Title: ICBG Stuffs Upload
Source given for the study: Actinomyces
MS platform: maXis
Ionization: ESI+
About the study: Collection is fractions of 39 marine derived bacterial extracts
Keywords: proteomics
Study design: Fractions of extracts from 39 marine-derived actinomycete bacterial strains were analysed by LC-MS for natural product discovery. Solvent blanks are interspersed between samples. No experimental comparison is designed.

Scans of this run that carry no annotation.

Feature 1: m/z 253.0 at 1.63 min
234.9 / 100; 198.9 / 78; 216.9 / 72; 252.9 / 32; 183.9 / 27; 191.9 / 25; 208.9 / 25; 199.9 / 23; 244.0 / 22; 180.9 / 20; 184.9 / 20; 211.9 / 20; 184.4 / 19; 229.9 / 19; 235.1 / 19; 235.9 / 19; 139.0 / 18; 243.9 / 18; 198.5 / 17; 222.4 / 16; 102.4 / 16; 158.9 / 16; 213.0 / 16; 237.1 / 15; 113.0 / 15; 147.0 / 15; 167.9 / 14; 168.9 / 14; 182.9 / 14; 52.7 / 14; 200.9 / 13; 209.9 / 13; 213.9 / 13; 230.9 / 13; 243.4 / 13; 236.9 / 13

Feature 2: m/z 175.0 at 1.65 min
139.0 / 100; 157.0 / 82; 175.0 / 70; 134.0 / 51; 158.0 / 44; 120.9 / 42; 136.0 / 29; 158.1 / 27; 121.9 / 26; 134.5 / 26; 141.0 / 26; 137.0 / 25; 64.3 / 24; 81.1 / 23; 146.0 / 23; 74.9 / 23; 109.0 / 22; 51.8 / 22; 107.0 / 22; 143.5 / 22; 149.0 / 22; 98.0 / 21; 138.2 / 21; 127.9 / 21; 109.2 / 20; 139.9 / 18; 47.9 / 18; 116.0 / 18; 109.0 / 18; 125.0 / 18; 134.9 / 18; 73.0 / 17; 78.4 / 17; 82.0 / 17; 119.0 / 17; 143.0 / 17

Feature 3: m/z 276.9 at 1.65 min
134.9 / 100; 198.9 / 99; 235.0 / 95; 216.9 / 69; 114.1 / 43; 176.9 / 43; 192.4 / 42; 116.9 / 40; 218.0 / 40; 248.9 / 40; 132.9 / 39; 236.9 / 37; 261.9 / 37; 253.4 / 34; 180.9 / 33; 217.0 / 33; 205.9 / 32; 207.0 / 31; 233.9 / 31; 199.9 / 30; 217.9 / 30; 219.1 / 30; 148.9 / 29; 214.9 / 29; 52.1 / 28; 110.1 / 27; 235.9 / 27; 129.0 / 27; 153.0 / 27; 181.0 / 24; 232.9 / 23; 208.9 / 23; 253.0 / 22; 106.5 / 20; 217.4 / 15; 167.9 / 10

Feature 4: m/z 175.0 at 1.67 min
139.0 / 100; 175.0 / 96; 157.0 / 72; 134.0 / 48; 125.5 / 34; 109.0 / 30; 62.2 / 29; 141.0 / 29; 158.0 / 29; 156.8 / 28; 87.5 / 27; 127.9 / 27; 90.0 / 26; 133.8 / 25; 147.0 / 25; 125.0 / 25; 107.0 / 24; 152.4 / 24; 129.5 / 24; 153.0 / 23; 120.9 / 22; 169.0 / 22; 138.1 / 22; 160.0 / 21; 79.7 / 21; 128.7 / 21; 154.9 / 21; 98.0 / 20; 143.6 / 20; 134.9 / 20; 123.0 / 19; 146.8 / 19; 161.1 / 19; 171.0 / 19; 117.9 / 18; 175.2 / 18

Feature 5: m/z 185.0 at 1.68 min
125.0 / 100; 134.0 / 75; 134.9 / 56; 116.0 / 55; 89.0 / 51; 136.9 / 40; 157.0 / 40; 98.0 / 36; 107.0 / 35; 143.0 / 34; 114.0 / 33; 185.0 / 32; 64.2 / 30; 105.0 / 30; 125.5 / 28; 129.9 / 28; 137.4 / 28; 162.0 / 27; 61.1 / 27; 173.5 / 26; 116.9 / 25; 119.9 / 25; 146.0 / 25; 148.9 / 25; 159.0 / 25; 175.0 / 24; 105.0 / 23; 121.9 / 22; 141.0 / 22; 155.0 / 22; 138.9 / 21; 95.8 / 20; 153.0 / 19; 134.0 / 19; 177.0 / 18; 118.9 / 18

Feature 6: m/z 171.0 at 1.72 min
134.9 / 100; 125.0 / 60; 116.9 / 44; 98.5 / 25; 153.0 / 24; 107.0 / 23; 104.7 / 23; 157.0 / 23; 67.2 / 21; 134.8 / 19; 148.6 / 19; 134.0 / 19; 91.1 / 18; 155.0 / 18; 136.0 / 18; 152.8 / 18; 124.5 / 17; 118.9 / 17; 120.9 / 17; 156.9 / 17; 80.6 / 15; 105.0 / 14; 135.7 / 12; 117.0 / 9; 164.0 / 8; 118.2 / 7; 142.0 / 6; 153.1 / 3

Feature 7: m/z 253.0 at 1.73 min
235.0 / 100; 198.9 / 82; 216.9 / 60; 253.0 / 39; 199.9 / 33; 194.9 / 33; 90.3 / 28; 217.9 / 24; 180.9 / 23; 190.4 / 21; 203.9 / 21; 174.9 / 21; 236.0 / 20; 188.5 / 19; 189.9 / 19; 248.9 / 19; 49.6 / 18; 121.0 / 18; 210.9 / 18; 153.5 / 18; 185.9 / 18; 235.9 / 18; 86.0 / 18; 166.0 / 18; 236.9 / 18; 242.9 / 18; 158.9 / 17; 208.2 / 17; 181.3 / 16; 112.6 / 16; 208.9 / 16; 116.0 / 16; 197.6 / 16; 239.9 / 15; 183.5 / 14; 219.9 / 14

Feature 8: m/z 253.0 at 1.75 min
216.9 / 100; 235.0 / 90; 198.9 / 57; 180.9 / 23; 208.9 / 22; 252.9 / 20; 163.8 / 18; 199.9 / 17; 209.4 / 16; 240.9 / 16; 195.1 / 15; 235.9 / 15; 236.0 / 15; 232.9 / 15; 230.9 / 15; 102.7 / 14; 76.2 / 14; 149.9 / 13; 235.2 / 13; 185.9 / 13; 128.9 / 12; 202.9 / 12; 120.9 / 12; 201.9 / 12; 119.7 / 12; 204.9 / 12; 214.9 / 12; 212.9 / 11; 174.6 / 11; 205.9 / 11; 55.4 / 11; 194.0 / 11; 196.9 / 11; 229.2 / 11; 127.6 / 10; 183.9 / 10

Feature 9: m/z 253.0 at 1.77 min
234.9 / 100; 198.9 / 79; 216.9 / 64; 200.9 / 33; 149.1 / 29; 235.9 / 28; 194.0 / 28; 92.3 / 24; 236.9 / 23; 68.9 / 23; 209.0 / 22; 172.0 / 21; 207.3 / 21; 165.9 / 20; 178.9 / 20; 180.9 / 20; 54.8 / 19; 214.9 / 19; 113.4 / 19; 147.4 / 19; 164.9 / 19; 70.7 / 18; 97.4 / 18; 158.7 / 18; 192.0 / 18; 217.9 / 18; 253.0 / 18; 135.1 / 17; 157.0 / 17; 190.9 / 17; 208.9 / 17; 239.9 / 17; 220.9 / 16; 228.1 / 16; 239.9 / 16; 166.1 / 16

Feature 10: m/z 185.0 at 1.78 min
134.0 / 100; 116.0 / 78; 125.0 / 74; 98.0 / 60; 143.0 / 54; 107.0 / 50; 157.0 / 32; 121.0 / 27; 155.0 / 27; 86.9 / 26; 173.0 / 25; 134.9 / 24; 112.0 / 24; 136.0 / 24; 134.5 / 23; 97.0 / 23; 139.0 / 22; 117.0 / 21; 88.9 / 21; 126.0 / 20; 142.0 / 20; 115.4 / 19; 136.0 / 19; 144.0 / 19; 118.9 / 18; 121.0 / 17; 154.9 / 17; 45.9 / 16; 124.9 / 16; 159.0 / 15; 123.0 / 15; 121.5 / 14; 125.0 / 11; 70.8 / 11; 168.9 / 11; 117.6 / 9

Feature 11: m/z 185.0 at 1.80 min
134.0 / 100; 107.0 / 52; 143.0 / 37; 125.0 / 36; 121.0 / 33; 116.0 / 33; 139.0 / 29; 116.0 / 24; 153.0 / 21; 120.2 / 21; 136.9 / 19; 164.5 / 19; 120.9 / 18; 125.5 / 18; 126.0 / 17; 98.0 / 17; 146.0 / 17; 108.0 / 16; 90.0 / 16; 143.5 / 16; 155.6 / 16; 56.9 / 16; 71.7 / 16; 124.9 / 15; 95.2 / 15; 116.9 / 15; 117.0 / 15; 57.4 / 14; 175.0 / 14; 99.0 / 13; 157.0 / 13; 89.0 / 13; 103.0 / 12; 105.0 / 12; 149.9 / 12; 176.9 / 12

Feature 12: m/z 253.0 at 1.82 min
234.9 / 100; 198.9 / 65; 216.9 / 62; 253.0 / 43; 236.9 / 36; 168.9 / 27; 200.9 / 26; 230.9 / 25; 150.9 / 19; 169.9 / 17; 242.9 / 17; 129.9 / 17; 180.9 / 16; 170.0 / 16; 235.9 / 16; 144.2 / 15; 212.9 / 15; 142.6 / 15; 172.5 / 15; 175.0 / 15; 240.9 / 15; 162.0 / 15; 236.0 / 15; 101.1 / 14; 114.1 / 14; 178.9 / 14; 205.1 / 14; 193.9 / 14; 208.8 / 14; 208.9 / 14; 217.9 / 14; 86.3 / 13; 199.9 / 13; 203.9 / 13; 219.0 / 13; 242.5 / 12

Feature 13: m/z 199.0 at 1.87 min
159.0 / 100; 157.0 / 93; 175.0 / 83; 139.0 / 71; 177.0 / 57; 168.9 / 39; 141.0 / 35; 124.9 / 34; 176.0 / 34; 63.4 / 33; 121.0 / 33; 116.0 / 32; 102.0 / 32; 155.0 / 30; 182.0 / 29; 134.5 / 28; 134.9 / 28; 65.0 / 28; 79.9 / 28; 54.6 / 27; 59.0 / 27; 107.0 / 26; 151.0 / 26; 158.0 / 26; 199.0 / 25; 69.2 / 24; 122.9 / 24; 179.0 / 24; 193.0 / 22; 146.1 / 19; 190.0 / 18; 45.6 / 17; 78.5 / 17; 115.4 / 16; 179.9 / 16; 116.1 / 14

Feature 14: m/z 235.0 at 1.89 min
216.9 / 100; 235.0 / 61; 180.9 / 47; 162.1 / 46; 198.9 / 46; 139.0 / 39; 168.9 / 38; 203.5 / 36; 116.9 / 36; 61.1 / 32; 120.9 / 29; 220.0 / 29; 138.1 / 29; 200.9 / 29; 208.9 / 29; 132.9 / 28; 170.9 / 28; 182.9 / 28; 101.0 / 27; 46.7 / 26; 168.8 / 25; 208.9 / 25; 218.9 / 24; 129.0 / 24; 217.9 / 24; 218.9 / 24; 199.9 / 23; 96.1 / 22; 177.9 / 22; 86.1 / 21; 112.9 / 21; 191.9 / 21; 198.9 / 20; 76.1 / 20; 67.8 / 19; 185.0 / 19

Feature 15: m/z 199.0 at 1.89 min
175.0 / 100; 159.0 / 69; 157.0 / 64; 138.9 / 63; 141.0 / 41; 157.0 / 39; 122.9 / 34; 159.0 / 29; 152.9 / 28; 193.0 / 28; 122.0 / 27; 71.9 / 27; 139.9 / 26; 49.8 / 25; 116.5 / 25; 55.5 / 24; 52.1 / 22; 176.0 / 22; 178.0 / 22; 98.0 / 21; 103.7 / 21; 195.0 / 21; 135.7 / 21; 142.0 / 20; 162.0 / 20; 134.6 / 20; 174.9 / 20; 134.9 / 20; 177.0 / 20; 121.0 / 19; 175.0 / 19; 48.9 / 18; 129.0 / 18; 165.9 / 18; 139.0 / 17; 149.5 / 17

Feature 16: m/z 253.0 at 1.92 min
234.9 / 100; 198.9 / 81; 216.9 / 77; 253.0 / 43; 194.9 / 25; 214.4 / 22; 180.9 / 20; 167.9 / 19; 217.1 / 19; 127.9 / 18; 200.9 / 18; 209.9 / 18; 231.4 / 18; 213.0 / 17; 79.4 / 17; 130.4 / 17; 199.0 / 17; 212.9 / 17; 239.4 / 17; 231.9 / 17; 139.0 / 16; 194.1 / 16; 103.4 / 16; 46.3 / 16; 239.9 / 16; 253.0 / 15; 176.9 / 15; 236.9 / 15; 199.9 / 14; 208.9 / 14; 216.0 / 14; 81.6 / 14; 165.9 / 14; 168.9 / 14; 211.4 / 14; 54.0 / 14

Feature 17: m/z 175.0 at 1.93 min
175.0 / 100; 157.0 / 77; 138.9 / 71; 120.9 / 52; 139.0 / 29; 141.0 / 26; 156.0 / 26; 126.0 / 25; 98.0 / 25; 107.5 / 25; 129.0 / 25; 93.2 / 24; 116.0 / 23; 145.0 / 22; 143.0 / 20; 127.0 / 20; 116.1 / 20; 145.0 / 20; 67.2 / 19; 123.0 / 19; 127.6 / 19; 79.6 / 19; 80.5 / 19; 125.0 / 19; 130.2 / 18; 155.0 / 18; 87.0 / 18; 134.0 / 18; 134.5 / 18; 148.9 / 18; 91.4 / 17; 116.9 / 17; 120.9 / 17; 128.4 / 17; 46.8 / 17; 85.7 / 17

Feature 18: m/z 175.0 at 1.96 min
157.0 / 100; 138.9 / 90; 121.0 / 83; 125.0 / 43; 141.0 / 42; 175.0 / 32; 98.0 / 30; 143.5 / 30; 145.0 / 29; 142.0 / 28; 134.1 / 27; 138.0 / 27; 165.5 / 27; 73.7 / 27; 122.9 / 27; 147.6 / 27; 57.2 / 26; 141.0 / 26; 98.5 / 25; 112.0 / 25; 143.0 / 24; 159.0 / 24; 98.1 / 23; 107.2 / 23; 139.9 / 23; 134.9 / 22; 145.4 / 22; 164.0 / 22; 129.6 / 22; 148.9 / 22; 129.0 / 21; 134.0 / 21; 116.9 / 20; 173.0 / 20; 101.5 / 19; 115.1 / 19

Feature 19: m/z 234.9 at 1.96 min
198.9 / 100; 234.9 / 78; 216.9 / 57; 208.9 / 56; 132.9 / 47; 171.0 / 45; 169.9 / 39; 197.9 / 37; 178.9 / 37; 191.9 / 33; 182.4 / 32; 201.9 / 32; 88.8 / 31; 92.1 / 31; 98.5 / 31; 102.0 / 29; 204.9 / 29; 98.0 / 28; 196.9 / 28; 221.9 / 28; 168.9 / 27; 177.9 / 25; 215.0 / 25; 157.0 / 24; 177.9 / 24; 200.9 / 23; 180.9 / 22; 209.9 / 22; 175.0 / 20; 98.8 / 20; 152.9 / 20; 202.2 / 19; 147.9 / 18; 47.3 / 18; 147.7 / 16; 208.9 / 14

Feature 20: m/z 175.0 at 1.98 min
157.0 / 100; 175.0 / 65; 116.0 / 58; 139.0 / 55; 116.9 / 37; 150.9 / 30; 134.9 / 27; 152.9 / 27; 172.0 / 20; 96.9 / 20; 135.0 / 19; 139.9 / 19; 159.0 / 19; 107.0 / 19; 141.0 / 19; 120.9 / 18; 134.5 / 18; 136.0 / 18; 68.6 / 18; 101.9 / 18; 134.0 / 18; 119.1 / 17; 48.7 / 16; 160.9 / 16; 123.0 / 16; 166.9 / 16; 171.0 / 16; 127.0 / 16; 173.5 / 15; 98.4 / 15; 99.2 / 15; 106.2 / 15; 60.7 / 14; 65.1 / 14; 97.5 / 14; 155.0 / 14

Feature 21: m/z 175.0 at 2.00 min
157.0 / 100; 175.0 / 93; 141.0 / 35; 107.0 / 35; 116.0 / 27; 138.0 / 25; 75.5 / 23; 116.9 / 23; 99.0 / 22; 122.9 / 22; 139.0 / 22; 96.2 / 22; 175.2 / 20; 125.0 / 20; 121.0 / 19; 140.0 / 18; 148.9 / 18; 88.9 / 18; 110.0 / 18; 169.9 / 18; 173.0 / 18; 103.0 / 17; 118.9 / 17; 66.3 / 17; 171.0 / 17; 123.0 / 16; 166.9 / 16; 155.0 / 16; 159.0 / 16; 59.5 / 15; 70.9 / 15; 129.0 / 15; 134.0 / 14; 146.0 / 14; 153.0 / 14; 158.0 / 14

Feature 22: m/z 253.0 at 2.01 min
234.9 / 100; 198.9 / 97; 216.9 / 62; 237.0 / 47; 180.9 / 40; 253.0 / 33; 182.9 / 32; 168.9 / 30; 200.4 / 30; 109.1 / 26; 136.9 / 24; 139.2 / 24; 194.9 / 24; 236.0 / 24; 201.9 / 24; 179.0 / 23; 175.0 / 22; 227.9 / 22; 80.0 / 22; 235.0 / 22; 175.9 / 21; 186.9 / 21; 188.5 / 21; 216.7 / 21; 236.0 / 21; 134.9 / 21; 236.9 / 21; 182.9 / 20; 208.9 / 20; 217.0 / 20; 98.0 / 20; 131.4 / 20; 149.9 / 20; 238.9 / 20; 249.9 / 20; 119.9 / 20

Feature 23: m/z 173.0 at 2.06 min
134.9 / 100; 139.0 / 57; 155.0 / 48; 134.5 / 46; 107.0 / 45; 144.0 / 45; 117.0 / 43; 125.0 / 41; 127.8 / 41; 143.0 / 40; 47.6 / 39; 135.5 / 38; 157.0 / 36; 116.5 / 35; 116.9 / 35; 148.9 / 35; 154.0 / 35; 89.0 / 33; 134.0 / 33; 156.5 / 33; 118.9 / 32; 87.3 / 32; 173.0 / 32; 120.9 / 30; 152.9 / 29; 158.0 / 29; 159.0 / 27; 80.9 / 26; 48.3 / 26; 137.1 / 24; 51.0 / 24; 158.1 / 24; 98.4 / 19; 171.0 / 19; 99.4 / 15; 158.0 / 12

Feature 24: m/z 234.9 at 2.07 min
234.9 / 100; 200.9 / 68; 198.9 / 58; 216.9 / 49; 136.9 / 38; 178.9 / 36; 217.9 / 36; 171.0 / 35; 172.9 / 35; 110.8 / 34; 152.9 / 34; 182.9 / 32; 168.9 / 30; 176.9 / 30; 194.9 / 30; 210.9 / 30; 101.0 / 29; 139.0 / 29; 165.0 / 29; 183.9 / 29; 198.9 / 29; 68.6 / 28; 98.0 / 28; 190.0 / 27; 216.9 / 27; 101.9 / 26; 123.0 / 26; 214.9 / 26; 116.0 / 26; 158.9 / 25; 196.9 / 25; 167.9 / 24; 175.0 / 24; 160.9 / 24; 180.9 / 23; 218.9 / 23

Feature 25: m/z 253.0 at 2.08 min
198.9 / 100; 216.9 / 95; 234.9 / 92; 235.9 / 32; 121.0 / 32; 236.9 / 27; 171.5 / 24; 180.9 / 23; 211.9 / 23; 253.0 / 23; 217.9 / 22; 237.9 / 21; 164.4 / 21; 168.0 / 21; 117.9 / 20; 167.0 / 19; 195.0 / 19; 195.9 / 19; 201.9 / 19; 199.9 / 19; 115.2 / 18; 218.9 / 18; 129.0 / 18; 147.0 / 18; 180.9 / 18; 52.7 / 17; 165.9 / 17; 168.0 / 17; 157.0 / 17; 71.6 / 16; 103.1 / 16; 202.9 / 16; 134.9 / 16; 183.9 / 15; 230.9 / 15; 236.9 / 14

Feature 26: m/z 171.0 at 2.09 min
134.9 / 100; 98.5 / 67; 134.0 / 62; 116.9 / 61; 89.0 / 37; 98.0 / 37; 125.0 / 36; 171.0 / 35; 153.0 / 31; 116.0 / 31; 93.0 / 30; 153.9 / 30; 161.3 / 29; 125.0 / 25; 139.0 / 21; 65.3 / 20; 153.0 / 6; 119.0 / 5

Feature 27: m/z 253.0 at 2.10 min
235.0 / 100; 216.9 / 48; 198.9 / 45; 208.9 / 26; 218.9 / 24; 253.0 / 23; 123.2 / 16; 168.9 / 16; 216.9 / 16; 175.0 / 16; 200.9 / 16; 225.9 / 15; 162.3 / 15; 180.9 / 15; 221.9 / 15; 199.9 / 15; 238.9 / 14; 185.9 / 14; 176.9 / 14; 230.9 / 14; 167.9 / 13; 181.8 / 13; 180.9 / 13; 209.3 / 13; 99.8 / 13; 248.9 / 13; 108.2 / 12; 238.0 / 12; 206.9 / 12; 58.3 / 11; 65.2 / 11; 117.7 / 11; 137.9 / 11; 217.9 / 11; 64.8 / 11; 152.7 / 11

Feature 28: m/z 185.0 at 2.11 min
134.0 / 100; 116.0 / 72; 143.0 / 64; 107.0 / 57; 125.0 / 47; 185.0 / 45; 107.5 / 39; 144.0 / 36; 84.5 / 34; 117.0 / 34; 157.0 / 34; 173.5 / 34; 116.9 / 33; 135.0 / 33; 89.0 / 33; 49.2 / 31; 105.0 / 31; 52.9 / 31; 165.0 / 31; 81.1 / 30; 98.0 / 30; 175.0 / 30; 102.0 / 28; 147.0 / 28; 110.9 / 28; 127.0 / 28; 156.9 / 27; 98.0 / 27; 99.0 / 27; 98.6 / 26; 139.0 / 26; 171.0 / 25; 173.0 / 25; 118.9 / 24; 132.7 / 24; 125.5 / 23

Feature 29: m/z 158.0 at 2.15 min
134.9 / 100; 98.0 / 64; 125.0 / 57; 134.0 / 53; 125.0 / 40; 143.0 / 38; 89.0 / 35; 120.9 / 33; 125.5 / 32; 135.0 / 31; 148.5 / 31; 98.5 / 30; 155.0 / 30; 116.9 / 29; 104.9 / 28; 99.0 / 26; 116.0 / 25; 138.9 / 22; 157.8 / 22; 107.0 / 20; 158.0 / 18; 145.0 / 8

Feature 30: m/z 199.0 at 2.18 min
139.0 / 100; 157.0 / 45; 175.0 / 34; 105.0 / 29; 68.5 / 28; 125.9 / 28; 170.5 / 28; 154.5 / 27; 71.1 / 25; 128.9 / 25; 168.9 / 25; 177.0 / 25; 142.0 / 24; 102.9 / 24; 122.9 / 24; 140.0 / 23; 194.9 / 23; 159.0 / 21; 116.9 / 21; 80.1 / 20; 135.9 / 20; 111.2 / 19; 159.0 / 19; 169.0 / 19; 193.0 / 19; 176.0 / 19; 141.0 / 18; 134.9 / 17; 178.0 / 17; 121.0 / 16; 120.9 / 16; 140.0 / 16; 153.0 / 15; 192.9 / 15; 156.6 / 14; 97.4 / 13

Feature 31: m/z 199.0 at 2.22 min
157.0 / 100; 175.0 / 99; 141.0 / 74; 159.0 / 63; 134.9 / 52; 139.0 / 49; 138.9 / 47; 158.0 / 38; 137.3 / 31; 116.9 / 30; 123.0 / 30; 171.0 / 29; 187.0 / 29; 142.0 / 28; 176.6 / 28; 199.0 / 28; 169.7 / 28; 171.0 / 28; 140.8 / 27; 173.0 / 27; 116.0 / 26; 177.0 / 26; 97.8 / 25; 139.9 / 25; 138.7 / 25; 158.0 / 25; 52.6 / 24; 122.9 / 23; 176.0 / 20; 140.0 / 17; 82.0 / 16; 51.4 / 14; 142.2 / 13; 177.3 / 13; 194.9 / 13; 120.9 / 12

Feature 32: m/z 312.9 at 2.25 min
294.9 / 100; 260.9 / 83; 276.9 / 79; 258.9 / 76; 295.9 / 64; 240.9 / 49; 240.9 / 47; 206.4 / 46; 263.9 / 43; 158.5 / 42; 235.8 / 41; 246.9 / 41; 278.6 / 41; 78.5 / 39; 168.0 / 39; 313.2 / 39; 232.9 / 37; 270.1 / 37; 200.9 / 36; 235.0 / 34; 259.9 / 34; 275.7 / 34; 208.9 / 33; 296.9 / 32; 105.8 / 31; 199.0 / 31; 250.9 / 31; 277.9 / 30; 210.9 / 29; 312.9 / 29; 183.4 / 28; 278.9 / 27; 286.9 / 27; 259.9 / 26; 268.9 / 25; 277.8 / 25

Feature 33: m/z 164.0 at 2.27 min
125.0 / 100; 134.0 / 82; 89.0 / 74; 116.0 / 71; 120.9 / 61; 116.9 / 56; 146.0 / 51; 121.0 / 49; 118.9 / 48; 54.8 / 41; 144.5 / 41; 108.0 / 40; 143.0 / 39; 157.0 / 39; 107.0 / 39; 134.9 / 37; 130.2 / 36; 82.2 / 36; 156.5 / 36; 52.2 / 32; 110.1 / 32; 129.0 / 32; 164.0 / 31; 121.0 / 30; 139.0 / 30; 104.5 / 29; 114.4 / 29; 153.0 / 25; 90.0 / 24; 89.1 / 19; 138.9 / 17; 125.2 / 16; 82.0 / 14; 134.3 / 9; 98.3 / 6; 127.7 / 6

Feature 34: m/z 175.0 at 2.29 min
175.0 / 100; 157.0 / 58; 139.0 / 49; 116.9 / 48; 134.9 / 48; 141.0 / 46; 122.9 / 35; 173.3 / 33; 131.2 / 32; 146.0 / 32; 125.0 / 30; 104.7 / 29; 158.0 / 29; 153.9 / 29; 120.9 / 28; 118.9 / 28; 137.0 / 27; 152.0 / 27; 90.0 / 26; 136.9 / 26; 83.2 / 25; 91.3 / 25; 143.0 / 25; 101.4 / 24; 140.1 / 24; 137.4 / 24; 134.0 / 23; 149.0 / 23; 158.0 / 21; 94.3 / 20; 135.0 / 20; 144.0 / 20; 65.3 / 20; 101.0 / 19; 59.3 / 18; 137.4 / 17

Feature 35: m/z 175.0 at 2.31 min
157.0 / 100; 175.0 / 100; 139.0 / 90; 125.0 / 56; 134.9 / 45; 121.0 / 44; 134.0 / 37; 164.0 / 36; 155.0 / 34; 107.0 / 33; 137.5 / 32; 107.5 / 31; 113.9 / 31; 175.0 / 31; 98.0 / 30; 123.9 / 30; 122.9 / 29; 101.0 / 28; 116.9 / 28; 145.9 / 28; 139.9 / 28; 139.0 / 27; 141.0 / 26; 65.2 / 26; 72.5 / 25; 57.8 / 24; 51.4 / 24; 69.3 / 24; 145.7 / 23; 159.0 / 23; 123.0 / 23; 129.1 / 23; 128.1 / 22; 143.0 / 22; 152.0 / 22; 120.9 / 21

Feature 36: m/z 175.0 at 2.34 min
134.0 / 100; 122.9 / 97; 175.0 / 97; 139.0 / 94; 134.9 / 53; 157.0 / 41; 159.0 / 35; 125.0 / 30; 146.0 / 29; 98.0 / 28; 99.0 / 28; 91.9 / 27; 135.0 / 27; 156.0 / 27; 102.0 / 26; 96.1 / 26; 112.5 / 26; 116.9 / 26; 143.0 / 24; 110.0 / 24; 141.0 / 24; 89.0 / 23; 119.0 / 22; 149.0 / 22; 60.0 / 22; 62.2 / 22; 162.5 / 21; 107.0 / 21; 122.0 / 21; 138.7 / 21; 137.7 / 20; 143.5 / 20; 103.6 / 19; 116.6 / 18; 118.9 / 18; 51.9 / 17

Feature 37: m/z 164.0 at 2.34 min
134.0 / 100; 128.4 / 37; 50.1 / 32; 89.0 / 31; 98.0 / 31; 116.0 / 29; 127.9 / 28; 134.1 / 28; 143.0 / 28; 157.0 / 27; 105.0 / 26; 116.9 / 24; 120.9 / 22; 159.0 / 21; 141.1 / 18; 125.0 / 16; 134.1 / 13; 134.0 / 10; 146.0 / 5

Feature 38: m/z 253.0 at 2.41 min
234.9 / 100; 198.9 / 43; 216.9 / 40; 208.9 / 30; 200.9 / 24; 236.9 / 23; 253.0 / 20; 192.4 / 17; 218.9 / 17; 58.3 / 17; 47.4 / 16; 207.1 / 16; 235.0 / 16; 134.9 / 15; 220.1 / 15; 164.0 / 14; 184.9 / 14; 199.9 / 14; 157.0 / 14; 165.9 / 14; 174.0 / 14; 180.9 / 14; 230.9 / 14; 236.0 / 14; 201.9 / 13; 117.0 / 13; 177.9 / 13; 183.9 / 13; 227.9 / 13; 84.2 / 12; 180.9 / 12; 70.9 / 12; 178.9 / 12; 185.9 / 11; 169.9 / 11; 199.0 / 10

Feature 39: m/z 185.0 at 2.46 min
134.0 / 100; 125.0 / 95; 143.0 / 83; 107.0 / 67; 114.0 / 34; 112.3 / 31; 157.0 / 31; 175.0 / 31; 99.0 / 30; 89.0 / 29; 116.0 / 28; 118.9 / 28; 98.0 / 27; 146.0 / 27; 139.0 / 26; 90.0 / 25; 112.0 / 25; 125.5 / 25; 125.9 / 24; 99.5 / 24; 135.0 / 24; 115.0 / 23; 109.0 / 23; 143.9 / 23; 134.5 / 22; 49.6 / 21; 138.9 / 21; 155.0 / 21; 135.5 / 21; 159.0 / 21; 176.0 / 21; 138.9 / 20; 116.1 / 19; 158.0 / 19; 167.0 / 19; 134.9 / 18

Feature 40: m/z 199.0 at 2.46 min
157.0 / 100; 159.0 / 63; 175.0 / 59; 139.0 / 57; 158.0 / 28; 149.0 / 26; 141.0 / 24; 50.9 / 24; 177.0 / 24; 99.1 / 23; 122.9 / 23; 176.0 / 22; 134.9 / 22; 119.8 / 21; 153.0 / 21; 93.4 / 21; 179.0 / 20; 128.6 / 20; 81.8 / 19; 156.0 / 19; 193.0 / 19; 121.0 / 18; 126.1 / 18; 123.0 / 18; 165.4 / 17; 107.0 / 17; 124.8 / 16; 124.9 / 16; 154.0 / 16; 169.0 / 16; 139.0 / 15; 174.9 / 14; 57.4 / 14; 71.3 / 12; 121.1 / 11; 103.6 / 11
